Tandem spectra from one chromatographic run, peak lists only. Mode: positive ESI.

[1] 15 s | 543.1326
high (> 40 %): [365.1057; 543.1321]
mid (10–40 %): [366.1080]
low (≤ 10 %): [201.9334; 137.0466; 126.0227; 148.0045; 163.9789; 136.0638; 272.0652; 291.0705; 541.1783; 270.0693; 281.0688; 262.1255; 203.0516]

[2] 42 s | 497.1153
high (> 40 %): [136.0613]
mid (10–40 %): [437.1530; 177.0338; 130.0500; 428.0355; 348.0709; 261.1268; 137.0660]
low (≤ 10 %): [293.0989; 231.0412; 259.1055; 292.0891; 438.1577; 159.0588; 335.0869; 230.1122; 142.0859; 184.0966]

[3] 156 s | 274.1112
high (> 40 %): [105.0707; 133.0649]
mid (10–40 %): [151.0764; 91.0557; 109.0662; 137.0600; 179.0701; 119.0482]
low (≤ 10 %): [106.0737; 135.0815; 152.0784; 161.0605; 95.0489; 92.0597; 123.0807; 93.0688; 81.0710; 79.0571]

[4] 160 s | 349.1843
high (> 40 %): [349.1840]
mid (10–40 %): [136.0626]
low (≤ 10 %): [148.0619; 165.0914]

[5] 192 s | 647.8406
high (> 40 %): [647.8422]
mid (10–40 %): [114.0925; 142.0852; 519.7943]
low (≤ 10 %): [520.2927; 639.3471; 533.2686; 444.2283; 344.1438; 358.2139; 173.1277; 326.1365; 159.1160; 520.7866]

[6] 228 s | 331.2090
high (> 40 %): [331.2100]
mid (10–40 %): [329.1958]
low (≤ 10 %): [149.0615; 149.0103]

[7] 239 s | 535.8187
high (> 40 %): [148.0038]
mid (10–40 %): [502.2593; 484.2487; 462.2661; 337.2532; 520.2695; 126.0215]
low (≤ 10 %): [413.2627; 463.2614; 338.2515; 319.2386; 133.0865; 480.2740; 177.1077; 518.2260; 89.0609; 159.1182; 147.1180]

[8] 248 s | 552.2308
high (> 40 %): [552.2307]
low (≤ 10 %): [536.2565; 148.0011; 534.2240]

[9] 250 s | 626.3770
high (> 40 %): [623.0312]
mid (10–40 %): [624.0325; 541.0065]
low (≤ 10 %): [622.0228; 559.0168; 478.9867; 477.9896; 394.9707; 540.0062; 456.9878; 393.9735; 415.9682; 133.0863; 351.9643]

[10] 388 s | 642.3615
high (> 40 %): [339.2909]
mid (10–40 %): [188.0927; 558.3191; 340.2934; 140.0699; 540.3100; 559.3224; 206.1018; 152.0697; 122.0616]
low (≤ 10 %): [606.3405; 220.0379; 541.3133; 294.0741; 588.3325; 189.0972; 492.2472; 449.1866]

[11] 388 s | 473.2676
high (> 40 %): [433.2327; 313.2731]
mid (10–40 %): [449.1974; 308.9463; 415.2233; 434.2380; 195.0022]
low (≤ 10 %): [120.9668; 314.2750; 364.9695; 228.9794; 467.2100; 353.2668; 154.9457; 326.9562; 450.2014; 136.9320; 290.9340]

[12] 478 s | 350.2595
high (> 40 %): [331.2163; 313.2058]
mid (10–40 %): [149.0139; 223.0482; 131.0005; 295.1933; 167.0237; 332.2199]
low (≤ 10 %): [112.0288; 313.2686; 231.1422; 95.0863; 85.1020; 121.0357; 315.2164; 239.2373; 314.2025; 296.2056]

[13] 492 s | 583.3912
high (> 40 %): [583.3917]
mid (10–40 %): [325.2148]
low (≤ 10 %): [417.2229; 459.2096; 389.2544; 326.2213; 581.4034]

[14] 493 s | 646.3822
high (> 40 %): [217.1224; 325.2162; 261.1484]
mid (10–40 %): [161.0596; 326.2195; 218.1252]
low (≤ 10 %): [262.1519; 175.1122; 177.0914; 367.2266; 327.2232; 205.0861; 269.1529; 391.2279; 255.1386; 162.0634]

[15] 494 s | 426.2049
high (> 40 %): [325.2164]
mid (10–40 %): [326.2199; 338.0957]
low (≤ 10 %): [340.0960; 339.0936; 341.1026; 327.2257; 342.0378; 397.1519; 395.1581; 344.0374; 336.1039]

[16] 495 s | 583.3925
high (> 40 %): [583.3923]
low (≤ 10 %): [455.3345; 558.0152]

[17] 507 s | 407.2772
high (> 40 %): [250.1780]
mid (10–40 %): [178.1199; 94.0278; 150.0891; 164.1046; 206.1516; 251.1803; 81.0197; 192.1385]
low (≤ 10 %): [108.0440; 248.1606; 236.1578; 179.1227; 136.0748; 407.2772; 220.1651; 221.1751; 206.1207]

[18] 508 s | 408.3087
high (> 40 %): [250.1779]
mid (10–40 %): [178.1205; 164.1056; 94.0267; 136.0746; 206.1529; 251.1809; 150.0893; 81.0205; 192.1355]
low (≤ 10 %): [266.1754; 236.1642; 220.1686; 221.1766; 207.1539; 179.1246; 122.0599; 248.1659]

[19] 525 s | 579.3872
high (> 40 %): [579.3867]
low (≤ 10 %): [577.3694; 345.2324; 577.4266]

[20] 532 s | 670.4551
high (> 40 %): [670.4565]
low (≤ 10 %): [447.2986]

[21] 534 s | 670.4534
high (> 40 %): [670.4547]
low (≤ 10 %): [117.0904]

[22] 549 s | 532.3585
high (> 40 %): [532.3586]
low (≤ 10 %): [530.5247; 530.4645]

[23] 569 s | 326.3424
high (> 40 %): [326.3418]
mid (10–40 %): [233.9009]
low (≤ 10 %): [210.8830; 228.8917; 102.0921; 220.8675; 88.0783; 115.9649; 261.8967]

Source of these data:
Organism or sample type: Mus musculus
MS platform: impact
Method: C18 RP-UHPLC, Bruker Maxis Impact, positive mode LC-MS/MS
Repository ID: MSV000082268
